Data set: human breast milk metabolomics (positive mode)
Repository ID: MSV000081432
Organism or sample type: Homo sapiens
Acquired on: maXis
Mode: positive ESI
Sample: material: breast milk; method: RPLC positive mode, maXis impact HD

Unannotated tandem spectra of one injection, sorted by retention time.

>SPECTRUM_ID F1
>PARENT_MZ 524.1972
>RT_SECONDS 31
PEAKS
85.0274(6.1)
119.0492(12.5)
123.0440(18.6)
136.0754(81.2)
137.0476(8.5)
145.0527(6.3)
147.0437(12.3)
163.0573(5.6)
165.0549(49.3)
166.0556(10.4)
180.0569(9.7)
182.0812(100.0)
183.0857(8.3)
192.0645(6.4)

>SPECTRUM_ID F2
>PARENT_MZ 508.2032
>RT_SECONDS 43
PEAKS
85.0274(4.4)
91.0407(4.5)
102.0507(3.1)
103.0554(3.0)
103.0720(3.2)
120.0812(100.0)
121.0830(8.7)
131.0489(10.5)
149.0612(11.4)
163.0586(5.5)
166.0872(83.3)
167.0889(16.4)
253.0449(2.9)
470.0610(2.9)

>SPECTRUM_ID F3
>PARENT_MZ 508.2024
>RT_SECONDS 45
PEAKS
103.0545(6.6)
107.0490(8.6)
120.0812(100.0)
121.0872(11.6)
131.0471(5.3)
135.0441(4.7)
145.0497(14.7)
149.0598(7.7)
166.0863(91.4)
167.0867(7.3)
183.0086(4.2)
292.9327(4.4)
307.9820(4.1)
365.1056(7.7)

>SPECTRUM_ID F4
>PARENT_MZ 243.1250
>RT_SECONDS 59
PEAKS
106.0620(8.9)
112.0862(10.7)
113.9861(8.6)
144.0603(9.2)
153.9838(10.1)
157.0860(15.8)
159.0570(8.7)
173.1058(19.7)
174.1056(8.6)
202.0986(12.0)
215.1299(37.9)
216.1310(12.9)
217.1134(12.5)
243.1253(100.0)

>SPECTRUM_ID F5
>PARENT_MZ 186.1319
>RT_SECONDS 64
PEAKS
81.0713(5.8)
90.9488(5.6)
97.0745(5.6)
98.0313(6.7)
98.0610(57.8)
98.1003(5.6)
99.0614(11.1)
100.0760(11.8)
125.1068(21.6)
126.0224(5.4)
126.0919(100.0)
127.0957(15.1)
134.9750(6.4)
150.9576(5.4)

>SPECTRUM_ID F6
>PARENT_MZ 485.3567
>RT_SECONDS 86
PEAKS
102.0909(50.1)
103.0921(13.1)
123.1201(29.1)
134.9933(10.9)
162.0762(20.5)
184.1705(68.3)
201.0490(12.3)
296.9543(12.4)
303.2006(12.3)
318.9765(11.0)
345.2313(11.7)
385.2650(25.2)
386.2767(11.4)
485.3588(100.0)

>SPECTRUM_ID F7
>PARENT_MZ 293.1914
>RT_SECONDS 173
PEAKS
81.0698(14.7)
99.0428(6.5)
101.0240(7.8)
102.0920(42.0)
123.1166(23.5)
128.1068(11.8)
145.0499(55.1)
146.0527(8.2)
193.1391(11.5)
202.1085(100.0)
203.1102(20.7)
228.1248(10.6)
284.1861(6.4)
285.1871(6.0)

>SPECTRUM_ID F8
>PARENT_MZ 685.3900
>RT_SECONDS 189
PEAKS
110.0740(13.0)
123.1147(12.3)
129.1012(17.2)
173.1312(21.4)
202.1093(100.0)
240.1005(13.7)
284.1945(14.9)
285.1915(12.7)
397.0632(15.6)
402.2163(22.0)
485.2838(12.2)
486.2964(23.0)
680.3438(13.4)
685.3918(46.8)

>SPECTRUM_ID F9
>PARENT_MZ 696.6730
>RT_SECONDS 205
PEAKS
130.0849(42.9)
136.0753(69.8)
157.0620(64.6)
173.1287(75.2)
175.0749(55.0)
198.0886(44.0)
199.0734(46.4)
201.1219(44.7)
217.0811(100.0)
231.1017(51.6)
310.1733(81.8)
406.2180(46.4)
413.1931(44.7)
472.2899(50.2)

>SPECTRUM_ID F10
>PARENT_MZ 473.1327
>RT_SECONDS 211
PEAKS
108.0450(43.9)
124.0393(16.2)
135.0709(14.9)
156.0135(27.8)
156.0784(100.0)
157.0774(15.4)
218.0210(26.6)
270.0974(14.0)
286.0915(21.2)
311.0872(32.9)
318.0612(14.0)
353.0911(36.2)
354.0904(16.4)
473.1336(63.5)

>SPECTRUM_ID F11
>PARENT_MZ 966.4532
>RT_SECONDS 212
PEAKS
147.1111(64.6)
213.0860(84.5)
231.0986(92.5)
243.1352(69.5)
298.1728(52.2)
308.1598(61.7)
310.1764(62.0)
312.1549(59.7)
326.1693(100.0)
344.1865(57.5)
439.2179(54.0)
473.2194(97.1)
540.2631(78.3)
542.2418(81.6)

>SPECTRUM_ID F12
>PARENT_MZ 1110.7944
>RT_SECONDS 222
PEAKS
120.0811(5.2)
183.1490(21.0)
184.1530(4.6)
189.1208(6.9)
211.1441(29.3)
286.1758(100.0)
287.1817(13.2)
288.1810(7.4)
385.2424(12.3)
961.4564(4.8)
975.2045(5.5)
981.4833(5.4)
981.7272(5.2)
1039.2400(5.3)

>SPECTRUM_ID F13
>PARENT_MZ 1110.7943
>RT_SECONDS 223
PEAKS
120.0795(6.9)
183.1515(26.8)
189.1284(9.1)
211.1459(18.1)
219.1136(7.1)
240.1292(11.3)
286.1427(6.8)
286.1774(100.0)
287.1787(17.5)
385.2421(12.1)
386.2545(8.3)
984.9379(6.2)
1006.9820(6.7)
1038.7360(6.0)

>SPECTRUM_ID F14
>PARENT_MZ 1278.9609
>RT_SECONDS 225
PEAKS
186.0735(10.6)
211.1411(17.6)
286.1768(23.4)
287.2349(11.9)
365.1035(11.1)
367.1378(11.1)
632.3297(11.0)
858.3994(19.3)
858.9011(11.3)
858.9419(11.0)
859.4022(13.7)
1183.5890(11.3)
1268.2236(13.4)
1278.9615(100.0)

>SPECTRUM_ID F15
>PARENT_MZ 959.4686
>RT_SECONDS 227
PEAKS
86.0977(3.6)
183.1499(31.7)
184.1541(3.1)
189.1229(7.7)
211.1440(19.8)
212.1481(6.5)
286.1761(100.0)
287.1787(17.2)
288.1793(4.7)
385.2428(3.6)
858.4030(4.9)
858.9017(6.7)
859.4020(4.5)
859.4210(3.4)

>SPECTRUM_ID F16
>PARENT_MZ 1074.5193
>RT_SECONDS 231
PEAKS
86.0968(4.2)
183.1495(18.9)
184.1537(5.3)
189.1254(7.9)
211.1439(27.4)
212.1474(3.0)
244.0924(4.8)
252.1346(3.0)
286.1768(100.0)
287.1804(15.5)
385.2412(7.7)
386.2472(2.7)
775.0007(2.8)
812.7019(2.8)

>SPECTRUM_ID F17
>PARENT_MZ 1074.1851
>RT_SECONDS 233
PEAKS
183.1479(31.4)
184.1519(6.3)
189.1261(15.9)
197.1291(5.3)
211.1437(37.0)
212.1490(11.1)
268.1648(5.5)
286.1752(100.0)
287.1802(13.7)
310.2208(5.3)
385.2468(6.4)
505.2425(4.7)
513.7698(6.2)
987.4547(4.9)

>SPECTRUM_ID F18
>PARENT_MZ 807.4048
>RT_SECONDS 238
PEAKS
144.0890(13.9)
159.1118(39.8)
183.1489(47.4)
184.1534(41.6)
211.1455(22.8)
228.1836(13.1)
276.1458(13.7)
279.1168(14.7)
286.1766(100.0)
296.1825(14.7)
330.2002(15.5)
552.2708(13.1)
558.8771(13.0)
634.2399(14.7)

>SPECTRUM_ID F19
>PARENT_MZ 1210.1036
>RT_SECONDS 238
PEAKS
183.1538(18.4)
189.1229(11.9)
286.1775(100.0)
287.1828(23.7)
338.1654(12.7)
386.2532(18.4)
716.8299(12.9)
774.3546(16.8)
774.9076(12.0)
867.4184(12.4)
876.7579(11.9)
993.9301(14.2)
1068.0114(16.1)
1164.3151(14.3)

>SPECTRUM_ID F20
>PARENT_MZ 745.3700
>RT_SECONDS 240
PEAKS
86.0976(14.8)
129.1050(14.8)
183.1500(44.9)
189.0873(23.6)
189.1225(21.8)
211.1448(33.5)
286.1753(100.0)
287.1791(39.9)
319.1268(13.2)
440.1393(14.4)
492.7083(14.8)
516.2584(17.2)
634.3002(13.4)
684.8004(13.4)

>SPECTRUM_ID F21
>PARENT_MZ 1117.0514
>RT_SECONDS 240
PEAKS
82.9453(9.3)
171.0765(7.9)
183.1515(11.1)
211.1476(9.1)
212.1496(7.9)
252.1384(7.2)
286.1774(100.0)
287.1770(21.9)
302.1703(7.6)
402.2375(8.2)
674.3226(7.8)
859.3934(9.1)
916.4399(7.7)
916.9183(7.5)

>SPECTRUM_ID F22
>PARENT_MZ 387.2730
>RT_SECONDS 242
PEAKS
103.0459(7.2)
126.1051(7.3)
155.0243(7.5)
172.9589(7.8)
174.1347(9.2)
178.1209(27.3)
179.1065(6.9)
183.0869(7.7)
196.1304(7.1)
201.1227(6.9)
205.1322(100.0)
206.1315(15.3)
270.9908(9.2)
332.0416(6.9)

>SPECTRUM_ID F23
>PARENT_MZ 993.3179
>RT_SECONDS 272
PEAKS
136.0769(73.3)
169.1348(87.9)
183.1492(87.6)
197.1290(100.0)
205.1214(78.9)
211.1433(45.5)
280.1671(67.9)
325.1873(39.2)
426.2408(48.2)
509.3067(49.3)
622.3960(43.0)
729.4083(52.9)
854.4168(47.3)
862.4749(50.2)

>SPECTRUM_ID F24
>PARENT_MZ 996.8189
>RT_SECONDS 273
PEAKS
110.0692(60.0)
136.0772(47.8)
169.1344(100.0)
197.1280(74.6)
205.1152(56.2)
211.1434(55.1)
230.1147(54.6)
280.1678(51.1)
282.1836(42.8)
298.1768(47.3)
299.1781(47.3)
396.2301(62.6)
424.2545(60.3)
448.2256(50.1)

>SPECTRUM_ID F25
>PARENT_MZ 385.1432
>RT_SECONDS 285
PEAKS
94.0689(13.8)
111.0553(14.0)
122.0750(22.5)
145.0618(21.2)
157.1027(11.2)
168.0660(15.5)
180.9814(12.0)
188.1674(12.8)
198.1027(100.0)
199.1095(15.2)
200.1204(23.7)
201.1265(15.3)
204.0438(26.0)
214.0986(63.0)

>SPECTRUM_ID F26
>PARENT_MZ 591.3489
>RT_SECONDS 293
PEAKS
105.0712(3.8)
117.0705(6.9)
144.8893(2.0)
164.9212(2.0)
165.0744(2.0)
191.0902(4.7)
218.1085(3.6)
232.9267(2.4)
233.1322(27.6)
234.1353(4.9)
235.1405(2.1)
278.1909(100.0)
279.1938(23.9)
280.2003(3.7)

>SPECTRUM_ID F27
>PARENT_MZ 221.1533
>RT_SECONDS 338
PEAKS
82.0585(6.9)
91.0585(6.9)
94.0725(7.0)
115.0687(7.3)
121.0285(18.7)
128.0677(5.8)
132.9683(6.4)
136.1109(7.4)
149.0240(100.0)
150.0266(13.6)
162.0287(5.8)
171.0318(5.5)
201.0402(7.6)
206.0939(5.3)

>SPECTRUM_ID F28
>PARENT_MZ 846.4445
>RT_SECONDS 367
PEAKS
119.0866(100.0)
120.0895(11.1)
129.0554(6.9)
135.0815(45.5)
136.0853(3.4)
147.0668(8.1)
281.1400(26.7)
282.1428(5.1)
295.1185(2.9)
415.2131(76.6)
416.2154(17.5)
417.2181(4.4)
432.2374(2.7)
437.1948(23.8)

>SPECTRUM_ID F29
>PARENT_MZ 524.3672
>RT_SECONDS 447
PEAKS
86.0973(11.9)
104.1097(44.5)
125.0011(18.7)
163.9953(11.4)
184.0740(100.0)
222.9122(13.1)
301.1366(14.7)
321.1839(10.9)
341.3044(23.3)
342.3061(11.4)
346.0060(12.1)
367.8223(12.4)
522.3169(13.4)
524.3646(10.9)

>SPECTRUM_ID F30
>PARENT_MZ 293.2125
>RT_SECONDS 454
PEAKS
95.0535(8.9)
96.0537(7.0)
108.0589(6.6)
115.0565(8.2)
116.0576(6.7)
121.0633(9.5)
148.0920(7.1)
149.1316(7.0)
164.1187(7.3)
165.1257(8.5)
229.9487(7.0)
233.1095(7.5)
237.1566(10.1)
293.2110(100.0)

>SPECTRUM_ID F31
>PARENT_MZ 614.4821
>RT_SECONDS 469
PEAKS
87.0574(15.0)
89.0603(33.0)
117.0884(12.4)
133.0848(100.0)
151.0940(12.2)
158.0755(10.9)
177.1136(58.0)
265.1657(16.3)
327.2019(13.1)
345.2048(11.1)
415.2538(74.8)
416.2548(25.7)
417.2486(14.6)
481.3280(11.5)

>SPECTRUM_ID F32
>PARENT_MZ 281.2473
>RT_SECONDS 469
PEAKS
95.0856(12.5)
105.0387(10.4)
109.0988(9.5)
121.0264(11.6)
121.1059(12.1)
149.0249(100.0)
149.0533(11.8)
149.1350(10.2)
150.0249(8.8)
189.1581(9.5)
192.0892(8.6)
218.8712(9.5)
235.8694(10.2)
238.2536(9.8)

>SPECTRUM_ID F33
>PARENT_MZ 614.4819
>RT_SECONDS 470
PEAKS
78.0463(9.0)
89.0608(67.0)
90.0672(9.1)
133.0861(100.0)
135.0069(11.1)
177.1117(22.9)
280.8956(11.4)
301.1462(13.0)
327.2055(13.6)
333.2408(12.8)
334.2421(12.4)
371.2224(20.5)
415.2521(48.3)
614.4810(13.4)

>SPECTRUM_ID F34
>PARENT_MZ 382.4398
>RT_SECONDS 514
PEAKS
95.0877(16.1)
121.0624(8.1)
144.8105(8.1)
175.0038(8.4)
179.9905(9.7)
182.9038(8.2)
184.8832(15.1)
185.8892(11.3)
212.2392(9.0)
214.2547(13.4)
219.1776(8.1)
294.2306(10.1)
362.8844(9.8)
382.4393(100.0)

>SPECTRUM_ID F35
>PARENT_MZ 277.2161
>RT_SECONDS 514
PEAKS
103.0538(14.2)
111.0679(15.9)
121.0296(15.5)
143.0719(12.2)
147.0461(14.6)
149.0243(100.0)
150.0308(25.5)
178.8722(12.8)
191.8940(11.6)
197.1225(11.6)
205.1034(11.3)
219.0635(11.3)
231.1162(11.8)
275.2776(11.8)

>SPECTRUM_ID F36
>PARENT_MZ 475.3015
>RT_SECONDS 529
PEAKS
129.9926(11.0)
149.1298(9.9)
186.1995(10.2)
251.0487(100.0)
252.0526(14.8)
269.0577(14.6)
307.1117(63.9)
308.1141(18.4)
345.2044(10.2)
363.1765(68.3)
364.1786(17.4)
374.2434(9.9)
385.8376(9.9)
473.2130(11.2)

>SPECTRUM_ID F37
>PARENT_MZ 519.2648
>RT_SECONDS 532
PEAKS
115.0421(4.4)
123.0816(3.8)
162.0571(4.6)
190.9053(6.4)
213.1267(3.9)
251.0487(5.8)
252.0549(3.8)
303.9129(3.8)
334.9659(4.1)
363.1771(12.2)
364.1748(5.0)
383.2963(3.9)
419.2381(6.7)
519.2657(100.0)

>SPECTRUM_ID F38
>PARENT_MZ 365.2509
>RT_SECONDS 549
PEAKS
111.0443(29.6)
132.9681(24.0)
146.0999(26.6)
149.0259(100.0)
161.1015(27.5)
184.8938(36.9)
185.8864(24.0)
203.0632(24.5)
205.0657(24.5)
264.2628(24.0)
276.8834(24.9)
300.1907(30.0)
305.1029(23.6)
317.2841(25.3)

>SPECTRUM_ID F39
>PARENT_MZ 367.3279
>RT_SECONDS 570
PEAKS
96.0928(22.9)
114.0760(29.0)
153.1057(22.6)
161.1208(25.9)
161.8483(26.7)
176.9991(25.6)
190.1622(22.6)
197.1021(24.4)
209.0868(23.7)
237.1227(24.1)
264.2914(26.3)
324.3284(36.8)
365.1172(100.0)
365.1687(24.4)

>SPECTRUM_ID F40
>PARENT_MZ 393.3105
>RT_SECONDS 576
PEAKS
95.0891(6.6)
140.9915(7.1)
149.0288(100.0)
150.0331(11.2)
156.0577(5.9)
167.0418(6.7)
193.1079(5.8)
209.1083(6.0)
233.1131(7.1)
242.8613(7.3)
281.1604(6.1)
303.1581(6.5)
312.2027(6.0)
393.3127(33.4)

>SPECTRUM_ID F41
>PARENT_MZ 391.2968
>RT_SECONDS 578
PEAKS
90.9837(5.3)
95.0847(5.3)
121.0320(10.4)
123.0845(5.1)
133.9348(4.7)
149.0290(100.0)
149.1075(4.8)
150.0329(21.5)
182.8798(4.8)
217.1289(5.2)
230.8997(6.0)
232.1155(4.6)
345.2122(5.1)
389.3584(7.0)

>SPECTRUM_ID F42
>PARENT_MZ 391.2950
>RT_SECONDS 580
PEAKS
48.0720(11.7)
109.1055(9.5)
119.0925(12.6)
149.0278(100.0)
151.1119(12.5)
151.1526(9.5)
158.9716(14.1)
165.1026(9.6)
172.1075(9.5)
177.1748(10.0)
178.1074(9.5)
263.2244(12.0)
307.3011(9.3)
389.2540(11.5)

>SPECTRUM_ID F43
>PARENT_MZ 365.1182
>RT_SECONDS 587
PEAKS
93.0743(12.5)
95.0931(13.9)
107.0920(13.9)
159.0979(11.0)
184.9029(12.2)
185.1487(11.3)
198.1553(10.7)
249.1639(10.7)
305.0925(11.2)
346.2455(11.5)
363.1900(13.5)
363.2233(12.4)
363.2860(11.3)
365.1181(100.0)

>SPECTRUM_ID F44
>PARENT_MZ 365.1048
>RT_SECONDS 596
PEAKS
93.0688(11.6)
172.0967(11.6)
177.0950(11.2)
184.0747(11.6)
184.8889(21.1)
189.1662(11.0)
199.0076(15.3)
257.2228(17.5)
295.0522(10.6)
305.0859(16.9)
325.2585(12.6)
348.0951(11.4)
363.2610(11.2)
365.1040(100.0)

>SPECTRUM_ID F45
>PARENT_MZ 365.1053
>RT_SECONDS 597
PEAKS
107.0829(10.9)
109.1031(12.4)
134.1078(11.8)
161.1319(10.9)
184.8927(17.2)
185.0417(16.8)
202.1242(10.5)
208.0681(11.3)
210.0859(10.7)
226.9541(20.1)
231.0767(11.4)
315.2065(13.8)
347.0875(12.5)
365.1064(100.0)

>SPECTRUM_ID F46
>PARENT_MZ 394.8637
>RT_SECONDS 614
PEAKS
87.0409(30.5)
92.0001(26.3)
107.9689(29.0)
121.1018(25.1)
134.0968(100.0)
158.9664(44.0)
203.1800(25.1)
228.9938(25.9)
235.9035(26.3)
303.1074(29.0)
322.2530(30.1)
323.2617(47.9)
379.3091(26.3)
393.2243(42.9)

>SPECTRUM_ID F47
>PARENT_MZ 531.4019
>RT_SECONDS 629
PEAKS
129.0753(24.4)
158.9646(47.3)
163.0019(15.3)
163.1085(15.8)
172.1021(16.7)
207.1515(15.8)
279.2326(22.2)
331.2233(100.0)
332.2299(32.0)
360.2116(15.6)
365.1074(42.7)
398.1924(16.9)
529.4606(23.1)
531.4034(93.6)

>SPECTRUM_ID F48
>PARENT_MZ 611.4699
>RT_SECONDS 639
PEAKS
219.0608(9.3)
240.8949(9.4)
254.0969(9.9)
255.0601(9.9)
262.9532(11.3)
315.1270(10.0)
319.2271(16.3)
320.2306(10.0)
327.2269(13.7)
331.2250(100.0)
332.2296(24.2)
417.2389(9.4)
421.2317(9.3)
609.4590(36.3)

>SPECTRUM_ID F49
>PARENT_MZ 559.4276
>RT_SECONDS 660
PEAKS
67.9169(17.6)
133.1023(15.4)
135.1373(24.9)
226.9516(22.0)
279.0935(17.1)
331.2221(100.0)
332.2294(15.2)
333.2228(15.4)
365.1053(14.4)
427.2106(14.4)
427.2722(16.1)
475.9481(15.4)
513.4511(14.4)
559.4264(86.6)

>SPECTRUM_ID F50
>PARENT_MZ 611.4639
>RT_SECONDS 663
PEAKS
119.0845(4.6)
125.0934(5.7)
133.1037(4.9)
154.0973(6.2)
177.1296(4.5)
231.1553(4.4)
262.8616(4.3)
309.2496(4.6)
331.2246(75.5)
332.2317(8.3)
476.3046(4.8)
608.4183(8.8)
609.4242(8.6)
611.4636(100.0)

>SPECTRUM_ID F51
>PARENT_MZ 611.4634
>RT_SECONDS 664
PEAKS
95.0466(2.6)
175.1584(2.8)
209.1155(3.3)
303.2273(3.7)
329.2089(5.7)
331.2235(67.3)
332.2284(13.6)
333.2356(5.6)
343.2127(3.1)
490.1065(2.6)
608.4177(29.2)
609.4177(29.7)
609.5822(2.5)
611.4622(100.0)

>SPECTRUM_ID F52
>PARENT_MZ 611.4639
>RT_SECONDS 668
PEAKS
90.9808(12.4)
107.9682(14.5)
113.1345(12.6)
125.0978(16.1)
149.0097(12.6)
277.2275(14.7)
278.2104(15.1)
307.2618(22.6)
329.2076(47.0)
330.2075(18.5)
331.2248(100.0)
332.2327(41.1)
389.2391(14.3)
611.4625(71.1)

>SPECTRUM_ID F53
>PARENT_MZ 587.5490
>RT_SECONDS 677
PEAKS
106.1029(7.3)
149.1360(7.2)
217.0783(7.3)
219.0391(6.9)
235.0949(11.9)
273.0952(9.1)
329.1748(6.7)
329.2086(8.6)
365.1093(9.5)
393.1632(6.9)
433.2143(7.9)
434.2866(7.6)
585.4446(10.2)
587.5487(100.0)

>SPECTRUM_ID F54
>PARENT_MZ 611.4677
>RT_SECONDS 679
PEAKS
97.0680(17.0)
107.9649(12.9)
149.0255(16.4)
163.1153(12.9)
172.1043(15.6)
283.2653(13.1)
329.2097(100.0)
330.2090(27.1)
330.9325(12.7)
331.2279(45.8)
332.2264(17.2)
411.0346(12.9)
466.3009(13.9)
611.4701(51.1)

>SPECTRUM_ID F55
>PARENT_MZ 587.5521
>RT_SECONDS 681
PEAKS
177.0142(10.9)
179.0912(9.7)
179.7916(8.6)
207.1730(9.7)
210.1190(7.6)
213.0149(9.6)
276.7091(9.6)
352.7977(8.3)
365.1050(7.6)
466.8068(7.8)
519.1647(7.6)
524.1725(8.2)
541.5064(7.3)
587.5511(100.0)

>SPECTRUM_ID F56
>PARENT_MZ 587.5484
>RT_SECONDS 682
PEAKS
118.9710(7.2)
132.9920(7.8)
158.0839(7.2)
163.0053(7.1)
205.0523(6.7)
216.9358(6.4)
233.1810(7.3)
263.2368(6.2)
265.2596(8.6)
305.2149(6.0)
347.9193(6.1)
585.4442(12.7)
585.5190(8.0)
587.5507(100.0)

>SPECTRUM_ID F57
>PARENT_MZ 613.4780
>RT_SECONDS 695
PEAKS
90.9789(7.4)
95.0546(7.3)
109.0594(5.6)
129.0731(7.6)
189.1664(7.0)
196.9241(7.2)
214.9745(6.5)
216.9181(7.9)
254.0942(6.4)
331.2231(100.0)
332.2259(11.1)
343.2223(9.1)
345.2197(6.1)
613.4768(85.1)

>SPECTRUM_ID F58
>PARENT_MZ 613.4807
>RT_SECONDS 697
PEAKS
107.9620(3.0)
117.0934(3.5)
125.0911(2.9)
153.0945(3.3)
173.1310(4.0)
179.1193(3.2)
210.1233(3.0)
235.1302(4.1)
256.0607(2.8)
259.1330(2.9)
331.2251(81.2)
332.2268(28.1)
333.2315(4.0)
613.4793(100.0)

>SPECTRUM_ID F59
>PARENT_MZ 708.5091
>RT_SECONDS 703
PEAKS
439.2058(9.9)
440.2008(6.7)
495.2661(69.7)
496.2645(26.7)
497.2815(6.1)
551.3286(90.1)
552.3323(43.6)
607.3893(100.0)
608.3964(32.3)
609.3972(9.7)
663.4542(76.8)
664.4568(39.4)
665.4601(7.5)
708.5096(6.8)

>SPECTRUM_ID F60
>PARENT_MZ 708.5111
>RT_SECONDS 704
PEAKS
439.2030(22.5)
440.2102(4.6)
495.2643(78.0)
496.2710(28.1)
497.2697(3.9)
551.3285(100.0)
552.3309(39.4)
553.3372(9.1)
607.3911(85.7)
608.3923(40.5)
609.3956(8.6)
663.4519(60.8)
664.4556(39.9)
665.4602(8.2)

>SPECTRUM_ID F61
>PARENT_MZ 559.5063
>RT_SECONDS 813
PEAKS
139.0705(5.0)
218.9185(5.2)
267.1294(4.8)
281.0422(7.1)
303.2795(6.4)
312.0833(5.1)
321.1770(5.3)
346.2280(5.5)
447.0617(4.9)
501.2358(4.9)
512.5359(6.3)
520.7318(5.6)
557.4312(4.7)
559.5098(100.0)

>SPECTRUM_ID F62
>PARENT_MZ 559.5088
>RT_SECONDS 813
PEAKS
132.9919(5.9)
133.9887(6.2)
148.9796(7.6)
179.0634(6.2)
226.9375(5.2)
284.9715(5.4)
301.1370(5.9)
305.1239(5.4)
312.9408(6.1)
347.2644(5.3)
496.5694(5.2)
544.2758(5.4)
557.3401(7.7)
559.5078(100.0)

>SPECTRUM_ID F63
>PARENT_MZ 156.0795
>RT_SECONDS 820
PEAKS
80.0442(8.3)
91.0536(11.4)
104.0484(13.5)
127.0536(10.1)
128.0613(11.2)
129.0644(8.7)
138.1157(9.4)
154.0606(7.0)
154.0779(15.7)
156.0801(100.0)

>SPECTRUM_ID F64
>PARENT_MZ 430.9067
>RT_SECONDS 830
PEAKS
75.9229(11.5)
90.9739(23.1)
158.9626(77.4)
220.1732(11.5)
226.9527(19.5)
227.0232(12.4)
293.0376(11.5)
294.9441(11.9)
313.1975(12.8)
320.8209(11.7)
365.0977(100.0)
366.1145(21.2)
371.2346(12.2)
429.2737(23.1)

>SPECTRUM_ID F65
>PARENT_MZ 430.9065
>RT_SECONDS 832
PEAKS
90.9749(12.1)
158.9659(23.7)
197.0834(13.0)
226.9499(32.0)
227.0244(17.5)
250.0086(13.2)
267.7730(12.1)
296.1663(12.4)
303.8094(12.2)
319.1177(12.8)
363.2239(14.7)
365.1004(100.0)
428.3113(12.8)
429.2375(17.7)
